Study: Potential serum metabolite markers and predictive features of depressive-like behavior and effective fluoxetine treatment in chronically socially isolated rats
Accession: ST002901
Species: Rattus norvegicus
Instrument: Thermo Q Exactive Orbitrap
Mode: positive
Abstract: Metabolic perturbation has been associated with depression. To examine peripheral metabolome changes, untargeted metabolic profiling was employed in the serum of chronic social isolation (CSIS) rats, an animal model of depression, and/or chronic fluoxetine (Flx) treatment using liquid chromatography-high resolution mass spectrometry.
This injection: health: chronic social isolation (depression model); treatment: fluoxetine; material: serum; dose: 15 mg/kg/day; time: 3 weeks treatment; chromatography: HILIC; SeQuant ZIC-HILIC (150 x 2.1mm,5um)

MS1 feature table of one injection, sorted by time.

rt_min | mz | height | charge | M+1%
0.93 | 128.0617 | 3.8e5 | - | -
0.93 | 145.1008 | 3.7e5 | - | -
0.93 | 872.7667 | 3.5e5 | 1 | 64
0.93 | 193.1582 | 3.4e5 | - | -
0.93 | 161.0957 | 3.4e5 | - | -
0.93 | 143.0852 | 3.4e5 | - | -
0.93 | 109.1010 | 3.3e5 | - | -
0.93 | 277.2154 | 3.3e5 | - | -
0.93 | 81.0697 | 3.3e5 | - | -
0.93 | 123.1165 | 3.2e5 | - | -
0.93 | 211.1687 | 2.9e5 | - | -
0.93 | 159.1165 | 2.6e5 | - | -
0.93 | 205.1218 | 2.6e5 | - | -
0.93 | 132.0805 | 2.4e5 | - | -
0.93 | 293.2100 | 2.3e5 | - | -
0.93 | 846.7517 | 2.0e5 | - | -
0.93 | 141.0695 | 1.9e5 | - | -
0.93 | 256.2264 | 1.2e5 | - | -
0.98 | 169.0854 | 7.1e5 | - | -
0.98 | 183.1011 | 5.0e5 | - | -
0.98 | 337.2360 | 4.9e5 | - | -
0.98 | 168.1014 | 4.5e5 | - | -
0.98 | 123.0801 | 3.9e5 | - | -
0.98 | 219.1373 | 3.0e5 | - | -
0.98 | 219.1737 | 2.2e5 | - | -
0.98 | 353.2311 | 2.1e5 | - | -
0.98 | 194.1171 | 2.0e5 | - | -
0.98 | 197.1167 | 1.9e5 | - | -
0.98 | 195.1375 | 1.9e5 | - | -
0.98 | 151.1114 | 1.8e5 | - | -
0.98 | 237.1842 | 1.8e5 | - | -
0.98 | 137.0958 | 1.6e5 | - | -
0.98 | 135.0801 | 1.5e5 | - | -
0.98 | 139.0750 | 1.4e5 | - | -
0.98 | 328.3198 | 1.4e5 | - | -
0.98 | 207.1374 | 1.4e5 | - | -
0.98 | 200.1641 | 1.4e5 | - | -
0.98 | 375.2153 | 1.3e5 | - | -
0.98 | 207.1009 | 1.2e5 | - | -
0.98 | 167.1062 | 1.1e5 | - | -
